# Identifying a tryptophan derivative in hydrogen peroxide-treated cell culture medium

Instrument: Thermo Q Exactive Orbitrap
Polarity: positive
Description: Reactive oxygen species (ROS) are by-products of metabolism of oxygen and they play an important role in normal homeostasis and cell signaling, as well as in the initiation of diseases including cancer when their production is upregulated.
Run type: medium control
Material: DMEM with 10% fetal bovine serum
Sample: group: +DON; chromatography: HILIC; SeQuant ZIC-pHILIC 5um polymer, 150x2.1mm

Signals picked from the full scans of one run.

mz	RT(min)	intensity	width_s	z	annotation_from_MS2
286.237	2.86	6.6e5	17	-
149.023	2.89	3.6e6	15	1
177.054	2.89	2.8e6	13	1
121.065	2.89	8.6e5	15	-
387.179	2.91	2.8e7	17	1
331.216	2.91	2.0e7	19	1
267.122	2.91	2.6e6	17	1
223.096	2.91	2.0e6	13	1
105.070	2.91	2.0e6	17	1	C8H9+
414.201	2.91	9.4e5	15	1
430.202	2.91	8.5e5	17	1
210.135	2.91	7.0e5	11	-
508.179	2.91	6.0e5	19	1
288.105	2.95	8.1e6	16	1
243.182	2.95	6.4e6	18	2
316.211	2.95	3.0e6	14	1
406.200	2.95	2.1e6	20	-
272.258	2.95	2.0e6	17	1
384.295	2.95	1.5e6	13	1
232.169	2.95	1.2e6	14	1
258.206	2.95	8.3e5	16	1
209.059	2.95	6.4e5	11	-
194.140	2.95	6.1e5	11	-
118.065	2.95	5.8e5	21	-
246.148	2.95	5.7e5	12	-
256.169	2.97	1.3e6	14	1
206.066	2.97	1.3e6	12	-	C8H16NOS2+
300.159	3.01	4.4e7	17	1
228.195	3.01	1.1e7	22	1
331.205	3.01	9.5e6	12	1
335.211	3.01	9.0e6	12	1
524.370	3.01	4.3e6	23	1	LPC 18:0, C26H54NO7P [M+H]+
295.180	3.01	1.7e6	18	1
309.226	3.01	1.3e6	12	1
116.053	3.01	1.1e6	16	-
326.253	3.01	9.0e5	14	1
213.091	3.01	7.1e5	14	-
199.180	3.04	2.0e6	12	1	C11H23N2O+
522.354	3.04	1.3e6	21	1	LPC 18:1, C26H52NO7P [M+H]+
243.127	3.04	8.0e5	12	-
328.232	3.07	2.0e6	12	1
258.148	3.07	1.8e6	21	1
202.122	3.07	1.0e6	14	1	C13H16NO+
325.248	3.07	7.6e5	16	-
203.121	3.07	6.1e5	11	-
225.196	3.09	2.6e7	16	1	Dicyclohexylurea, C13H24N2O [M+H]+
229.136	3.09	8.0e6	12	1
496.339	3.09	6.0e6	21	1	LPC 16:0, C24H50NO7P [M+H]+
187.126	3.09	3.0e6	11	1
251.185	3.09	2.7e6	11	1
351.155	3.09	9.6e5	19	1
284.206	3.12	4.9e6	10	1
267.180	3.12	2.0e6	10	1	C12H27O6+
220.046	3.12	1.6e6	10	1
178.035	3.12	1.2e6	10	-
88.022	3.12	1.1e6	14	-
213.215	3.12	6.3e5	7	1
223.154	3.15	1.2e6	10	-
251.980	3.15	7.0e5	37	-
240.180	3.15	6.6e5	10	-
196.144	3.15	6.4e5	10	-
437.347	3.15	5.4e5	10	1
213.159	3.18	8.7e7	12	1	C11H21N2O2+
222.112	3.18	1.9e6	10	1	C12H16NO3+
216.195	3.18	1.5e6	12	1
253.164	3.18	7.7e5	10	-
476.305	3.18	7.3e5	12	1
303.173	3.18	6.3e5	12	1
307.180	3.18	6.0e5	10	-
257.221	3.18	5.5e5	13	-
171.149	3.21	3.7e7	12	1	C9H19N2O+
244.190	3.21	2.1e7	11	1
226.180	3.21	1.4e7	11	1
270.190	3.21	1.7e6	10	1
217.100	3.21	1.3e6	10	-
215.096	3.21	8.4e5	10	-
198.185	3.21	8.2e5	10	-
324.083	3.24	1.8e6	13	1
282.072	3.24	1.2e6	11	1
432.279	3.24	1.1e6	11	1
175.090	3.24	1.0e6	9	-
343.294	3.24	8.7e5	13	1
294.154	3.24	6.2e5	9	-
388.253	3.26	1.8e6	11	1
209.138	3.26	1.2e6	10	1
221.074	3.29	1.0e7	15	1	C11H12N2OS [M+H]+
193.143	3.29	2.5e6	8	1
233.110	3.29	1.2e6	20	-
210.170	3.29	5.8e5	8	-
344.227	3.34	4.9e6	10	1
201.123	3.34	3.0e6	8	1	C9H17N2O3+
230.175	3.34	2.0e6	7	1
165.031	3.34	1.9e6	8	-
212.164	3.34	1.5e6	7	-	C12H22NO2+
142.097	3.34	9.2e5	8	-
184.108	3.34	8.9e5	7	-
187.107	3.34	8.2e5	8	-
182.057	3.34	7.5e5	8	-
327.200	3.34	6.2e5	10	1
300.201	3.36	3.6e7	8	1	C12H30NO7+
283.174	3.36	1.3e7	8	1	Hexaethylene glycol, C12H26O7 [M+H]+
157.133	3.36	9.1e6	8	1	C8H17N2O+
372.154	3.36	5.2e6	8	1
156.138	3.36	1.5e6	8	1	C9H18NO+
215.139	3.36	1.5e6	8	1
262.164	3.36	8.9e5	7	1
239.148	3.40	1.4e8	8	1	C10H23O6+
256.175	3.40	9.8e7	8	1	C10H22O6 [M+NH4]+
159.113	3.40	5.1e6	10	1
176.074	3.40	2.8e6	7	1	C7H14NO2S+
275.141	3.40	1.9e6	7	1
279.149	3.40	1.6e6	7	-
265.164	3.40	1.5e6	8	1
180.081	3.40	1.5e6	7	-
198.148	3.40	1.4e6	7	-
400.160	3.40	1.3e6	8	1
216.159	3.40	1.2e6	7	-
274.273	3.40	9.1e5	19	1
276.122	3.40	7.2e5	7	-
183.101	3.40	6.8e5	8	-
282.171	3.40	5.9e5	7	-
261.130	3.40	5.4e5	9	-
194.117	3.42	2.2e6	10	-
239.081	3.42	1.0e6	7	-
279.143	3.42	1.0e6	17	1
187.144	3.42	8.6e5	13	1
116.071	3.42	7.4e5	8	-
256.100	3.42	6.6e5	9	-
296.169	3.42	5.7e5	16	-
195.172	3.48	1.4e6	7	-
192.159	3.50	2.4e6	22	1
195.072	3.50	1.6e6	6	1
174.112	3.54	1.7e6	25	-
133.086	3.56	4.3e6	25	1
177.112	3.56	3.0e6	24	1	C8H17O4+
173.074	3.56	6.2e5	15	1
195.122	3.58	2.1e8	22	1
212.149	3.58	3.5e7	22	-
117.102	3.58	2.9e6	15	1
258.148	3.61	2.7e6	18	-
195.073	3.63	2.0e6	25	1
223.949	3.63	6.0e5	36	-
194.973	3.63	5.3e5	7	-
213.152	3.65	2.6e6	22	1
195.173	3.65	1.5e6	9	1
217.104	3.65	1.2e6	21	-
88.076	3.67	1.4e6	18	1
166.065	3.67	7.9e5	43	-
142.086	3.67	7.6e5	17	1
165.048	3.67	6.2e5	11	1
143.118	3.69	5.8e6	14	1
145.097	3.69	5.4e6	17	1	C6H13N2O2+
114.091	3.69	3.0e6	14	1
100.076	3.69	1.2e6	16	1
152.016	3.78	8.6e5	11	1
162.058	3.80	1.2e6	41	-	C6H12NO2S+
160.075	3.80	9.7e5	14	1
181.026	3.82	5.5e6	14	1	C5H10O5P+
198.052	3.82	3.1e6	14	1	C5H13NO5P+
222.052	3.82	7.0e5	14	1
235.117	3.88	9.9e5	31	-
167.993	3.95	9.6e5	12	1
151.062	4.01	5.8e5	8	-
73.077	4.05	6.9e5	5	-
151.131	4.05	5.6e5	9	-
151.096	4.10	5.4e7	24	1
168.123	4.10	2.5e7	24	1
89.060	4.10	3.9e6	27	1
130.086	4.10	2.8e6	27	-
173.078	4.10	6.5e5	19	1
151.033	4.14	8.1e5	12	1
151.130	4.14	5.9e5	19	1
298.096	4.23	2.0e6	27	1
233.914	4.29	6.0e5	15	1
144.982	4.32	7.6e6	20	1
174.055	4.32	1.4e6	36	-
296.043	4.32	9.6e5	17	1
221.016	4.32	7.0e5	18	1
159.112	4.40	2.5e6	23	1
131.081	4.43	1.8e7	18	1
88.076	4.43	5.1e6	18	1
123.080	4.43	5.9e5	5	-
89.071	4.45	7.8e6	18	1
146.060	4.49	8.0e5	18	1
123.079	4.53	1.2e6	6	1
79.022	4.58	1.7e7	18	1
123.055	4.60	1.8e8	18	1
124.052	4.62	1.1e6	18	1
123.031	4.64	2.0e6	13	1
123.080	4.66	1.9e6	10	1
123.031	4.72	1.6e6	11	-
123.080	4.72	1.4e6	10	-
167.092	4.74	1.9e7	24	-
92.037	4.78	5.9e5	323	-
168.096	4.81	1.4e6	22	1
152.050	4.89	8.7e5	22	1
158.154	4.89	7.7e5	145	-
263.095	4.89	7.1e5	26	1
170.117	4.91	1.5e6	23	1
148.042	4.91	9.7e5	27	1
188.128	4.91	8.9e5	22	-
69.045	4.93	5.9e5	13	-
126.066	4.96	1.6e6	18	1
148.097	5.04	1.9e6	20	1
130.086	5.04	1.6e6	20	1	C6H12NO2+
226.053	5.15	1.2e6	26	-
230.060	5.15	1.1e6	26	-
202.180	5.22	4.8e6	33	1
139.050	5.22	6.8e5	26	1
134.081	5.29	2.4e6	19	1	N,N-Bis(2-hydroxyethyl)formamide, C5H11NO3 [M+H]+
106.087	5.29	8.4e5	19	1
168.065	5.50	6.2e5	18	-
294.253	5.75	6.6e5	41	1
268.103	5.90	2.6e7	22	1
91.026	6.01	1.8e6	25	-
134.027	6.03	8.7e6	25	1	Thiazolidine-4-carboxylic acid, C4H7NO2S [M+H]+
138.034	6.03	7.4e6	25	1
88.022	6.03	2.2e6	23	1
220.117	6.13	1.3e7	30	1
305.124	6.13	1.1e7	30	1
242.099	6.15	2.2e6	28	1
132.066	6.15	6.2e5	27	-
160.097	6.26	5.4e5	18	1
154.061	6.28	1.7e7	25	1
150.112	6.28	5.3e6	14	1
158.117	6.28	6.3e5	18	1
136.062	6.30	4.5e6	17	1
171.149	6.30	2.2e6	30	1
114.066	6.57	3.1e6	16	1
73.077	6.61	1.3e6	6	-
185.110	6.61	9.0e5	17	1
98.072	6.61	6.4e5	6	-
176.155	6.69	5.6e5	12	-
166.050	6.74	1.5e6	11	1
188.031	6.77	7.4e5	25	-
149.023	6.79	2.7e6	24	-
166.047	6.79	1.7e6	14	1
171.112	6.79	1.4e6	248	1	C8H15N2O2+
176.156	6.79	1.1e6	11	-
107.049	6.79	6.9e5	15	1
166.086	6.82	1.7e8	17	1
120.081	6.82	6.5e7	17	1
103.055	6.82	5.8e6	17	1
118.065	6.82	1.7e6	15	1
331.128	6.82	1.3e6	17	1
213.098	6.82	1.2e6	109	1
149.059	6.82	6.7e5	15	1
176.113	6.84	1.2e8	17	1
129.104	6.84	3.7e7	17	-
175.110	6.84	9.4e6	17	-
111.081	6.84	2.6e6	17	-
341.155	6.84	8.1e5	17	-
131.049	6.84	7.4e5	15	1
124.085	6.84	5.8e5	14	-
207.112	6.84	5.7e5	13	1
128.101	6.86	2.1e6	17	-
294.154	6.86	1.3e6	25	1
120.057	6.86	7.8e5	13	1
120.105	6.86	7.2e5	11	1
212.094	6.88	2.1e7	99	-	C7H18NO4S+
148.039	6.88	7.3e5	24	1
166.046	6.88	6.5e5	13	-
166.050	6.91	1.6e6	14	1
83.061	6.91	1.2e6	10	-
120.056	6.91	5.5e5	11	-
119.072	6.99	2.5e6	21	-
114.055	7.01	7.5e5	18	-
117.065	7.03	5.6e5	17	1
139.098	7.21	4.0e6	16	1
132.128	7.25	8.9e5	9	-
177.088	7.28	1.2e6	25	-
139.089	7.28	6.8e5	7	1
124.087	7.28	5.7e5	26	-
168.076	7.30	5.7e5	24	-
209.091	7.34	3.7e6	17	1
132.129	7.34	2.0e6	13	1
132.075	7.34	9.2e5	11	1
139.148	7.34	8.3e5	14	-
134.106	7.34	5.9e5	18	1
139.088	7.39	8.6e5	6	-
138.116	7.41	2.8e6	18	-
132.074	7.41	2.0e6	6	1
133.099	7.41	7.0e5	18	-
139.089	7.43	8.2e5	7	-
204.122	7.53	4.3e6	16	1
156.076	7.53	8.2e5	19	-
130.050	7.56	8.9e5	16	1
135.066	7.58	1.1e7	20	-
291.069	7.58	2.6e6	18	1
132.074	7.58	6.3e5	5	-
168.089	7.60	1.3e6	13	-
88.058	7.60	1.1e6	19	-
137.046	7.64	7.2e6	18	1
269.087	7.64	2.8e6	16	1
132.074	7.64	1.5e6	13	-
106.087	7.66	9.1e5	14	1
86.082	7.72	7.5e5	10	1
69.070	7.74	8.2e5	11	-
132.102	7.76	1.7e8	18	1
86.097	7.76	5.3e7	16	1
133.099	7.76	7.3e5	15	-
139.119	7.78	8.0e7	18	1
92.111	7.78	3.0e7	18	1
118.086	7.80	4.1e7	17	1
119.090	7.80	2.1e6	14	1
91.107	7.80	7.6e5	16	-
132.129	7.83	2.1e6	13	-
132.075	7.83	1.0e6	14	1
83.061	7.85	1.0e6	23	-
280.138	7.87	7.3e5	23	-
156.106	7.89	6.9e5	9	-
156.036	7.91	8.1e5	8	-
150.058	8.00	5.5e7	16	1	Methionine, C5H11NO2S [M+H]+
133.032	8.00	1.1e7	16	1
156.072	8.02	1.1e8	17	1
138.048	8.02	2.0e7	17	-
109.064	8.02	5.5e6	17	-
155.069	8.02	4.9e6	16	-
139.050	8.02	4.4e6	24	1
104.053	8.02	2.8e6	16	1
155.075	8.02	1.5e6	16	-
107.066	8.02	1.0e6	15	1
140.044	8.02	6.6e5	13	-
157.071	8.02	6.3e5	15	-
205.097	8.04	1.3e7	19	1
188.070	8.04	7.8e6	19	1
227.078	8.04	1.0e6	16	1
88.076	8.11	2.8e7	13	1
83.061	8.11	1.0e6	49	-
198.196	8.20	1.6e6	34	-	C11H24N3+
164.091	8.22	6.6e5	21	-
112.051	8.38	5.6e5	16	1
144.065	8.40	5.5e6	18	1
98.060	8.40	3.3e6	18	1
116.071	8.40	9.2e5	18	1
172.071	8.40	7.7e5	16	1
104.071	8.61	2.0e6	39	1
129.102	8.65	3.4e6	15	1
103.051	8.70	6.4e5	14	-
257.074	8.74	7.6e6	16	1
273.047	8.74	1.2e6	14	1
235.092	8.74	6.4e5	15	1
118.063	8.77	1.4e6	7	1
352.170	8.77	1.2e6	12	1
118.109	8.77	9.8e5	6	-
113.035	8.77	6.3e5	23	-
124.075	8.77	6.1e5	14	-
118.063	8.81	1.3e6	10	1
118.086	8.85	1.2e8	16	1
124.100	8.85	5.4e7	16	1
72.081	8.85	2.7e7	16	1
77.092	8.85	9.9e6	16	1
123.097	8.85	1.8e6	13	-
73.085	8.85	1.3e6	14	-
83.061	8.90	8.2e5	10	-
124.075	8.90	5.4e5	11	-
118.063	8.94	1.4e6	10	-
118.110	8.94	5.8e5	16	1
121.063	8.96	6.8e5	9	-
118.078	8.98	7.3e6	5	-
72.072	8.98	9.5e5	5	-
306.080	8.98	7.4e5	18	1
284.098	8.98	6.2e5	18	1
122.060	9.00	2.1e6	8	-
122.109	9.05	2.6e6	7	-
121.112	9.05	1.6e6	6	-
116.094	9.05	1.0e6	7	-
121.063	9.08	1.9e6	13	1
116.048	9.08	1.2e6	10	-
122.010	9.08	1.1e6	8	-
122.157	9.08	7.8e5	10	-
83.061	9.08	7.0e5	6	-
71.069	9.08	6.7e5	10	-
121.015	9.08	6.5e5	6	-
122.084	9.11	2.4e8	18	1
116.071	9.11	9.2e7	17	-
119.081	9.11	4.1e7	18	-
117.074	9.11	1.6e7	16	-
75.076	9.11	9.5e6	18	-
74.079	9.11	6.3e6	18	-
121.087	9.13	1.5e8	18	-
118.077	9.13	1.1e7	14	-
120.084	9.13	7.6e6	17	-
70.066	9.13	3.4e6	16	-
72.072	9.13	1.6e6	13	1
116.048	9.15	1.1e6	13	-
121.112	9.17	1.1e6	7	-
121.112	9.24	1.0e6	16	-
182.125	9.26	6.1e5	6	-
244.094	9.29	1.3e6	13	1
182.125	9.31	6.5e5	14	1
182.081	9.34	7.3e7	15	1	C9H12NO3+
165.054	9.34	1.1e7	15	1
123.044	9.34	3.7e6	15	1
191.105	9.34	3.4e6	15	-
119.049	9.34	1.9e6	14	1
98.078	9.34	5.9e5	15	-
136.075	9.37	1.0e7	15	1	C8H10NO+
145.099	9.37	6.3e6	17	-
130.067	9.37	2.1e6	15	-
